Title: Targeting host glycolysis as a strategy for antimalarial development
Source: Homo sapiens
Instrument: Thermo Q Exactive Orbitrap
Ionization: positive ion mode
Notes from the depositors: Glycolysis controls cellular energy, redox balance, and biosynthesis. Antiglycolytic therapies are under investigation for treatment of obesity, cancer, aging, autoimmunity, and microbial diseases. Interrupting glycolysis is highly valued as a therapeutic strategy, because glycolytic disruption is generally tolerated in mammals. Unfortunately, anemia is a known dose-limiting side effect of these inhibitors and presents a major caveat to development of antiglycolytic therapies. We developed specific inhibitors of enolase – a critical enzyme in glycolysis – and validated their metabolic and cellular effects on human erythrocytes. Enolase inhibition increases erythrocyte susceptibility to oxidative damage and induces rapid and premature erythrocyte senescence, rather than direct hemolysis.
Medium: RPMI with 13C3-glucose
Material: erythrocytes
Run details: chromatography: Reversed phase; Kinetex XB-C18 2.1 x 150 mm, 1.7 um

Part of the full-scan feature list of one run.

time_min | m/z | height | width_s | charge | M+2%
1.30 | 688.866 | 1.2e6 | 7 | - | -
1.30 | 720.524 | 1.1e6 | 9 | - | -
1.30 | 722.094 | 1.1e6 | 9 | - | -
1.30 | 755.049 | 1.1e6 | 7 | - | -
1.30 | 631.419 | 1.0e6 | 10 | - | -
1.30 | 687.820 | 9.4e5 | 9 | - | -
1.30 | 838.888 | 8.4e5 | 6 | - | -
1.30 | 794.786 | 7.4e5 | 4 | - | -
1.31 | 757.402 | 6.1e6 | 6 | - | -
1.31 | 688.548 | 5.7e6 | 8 | - | -
1.31 | 757.102 | 4.1e6 | 8 | - | -
1.31 | 658.655 | 4.0e6 | 5 | - | -
1.31 | 658.743 | 3.8e6 | 4 | - | -
1.31 | 658.525 | 2.5e6 | 6 | - | -
1.31 | 796.844 | 2.4e6 | 9 | 1 | -
1.31 | 798.055 | 1.8e6 | 4 | - | -
1.31 | 722.098 | 1.5e6 | 4 | - | -
1.31 | 838.943 | 1.4e6 | 6 | - | -
1.31 | 756.455 | 1.4e6 | 4 | - | -
1.31 | 689.231 | 1.4e6 | 6 | - | -
1.31 | 758.302 | 1.3e6 | 6 | - | -
1.31 | 755.155 | 9.9e5 | 4 | - | -
1.31 | 839.002 | 9.7e5 | 9 | - | -
1.31 | 687.779 | 9.3e5 | 9 | - | -
1.31 | 837.886 | 8.0e5 | 7 | - | -
1.31 | 684.503 | 7.1e5 | 4 | - | -
1.32 | 757.352 | 8.7e6 | 8 | - | -
1.32 | 797.212 | 7.5e6 | 7 | 1 | -
1.32 | 757.151 | 6.3e6 | 7 | 1 | -
1.32 | 721.192 | 6.2e6 | 7 | 1 | -
1.32 | 757.201 | 6.1e6 | 8 | - | -
1.32 | 688.502 | 5.9e6 | 8 | - | -
1.32 | 688.640 | 5.0e6 | 7 | - | -
1.32 | 721.097 | 4.6e6 | 6 | 3 | -
1.32 | 688.684 | 4.1e6 | 4 | - | -
1.32 | 841.112 | 3.9e6 | 8 | 3 | -
1.32 | 842.334 | 1.8e6 | 3 | - | -
1.32 | 721.001 | 1.8e6 | 4 | - | -
1.32 | 631.169 | 1.7e6 | 6 | - | -
1.32 | 722.003 | 1.5e6 | 7 | - | -
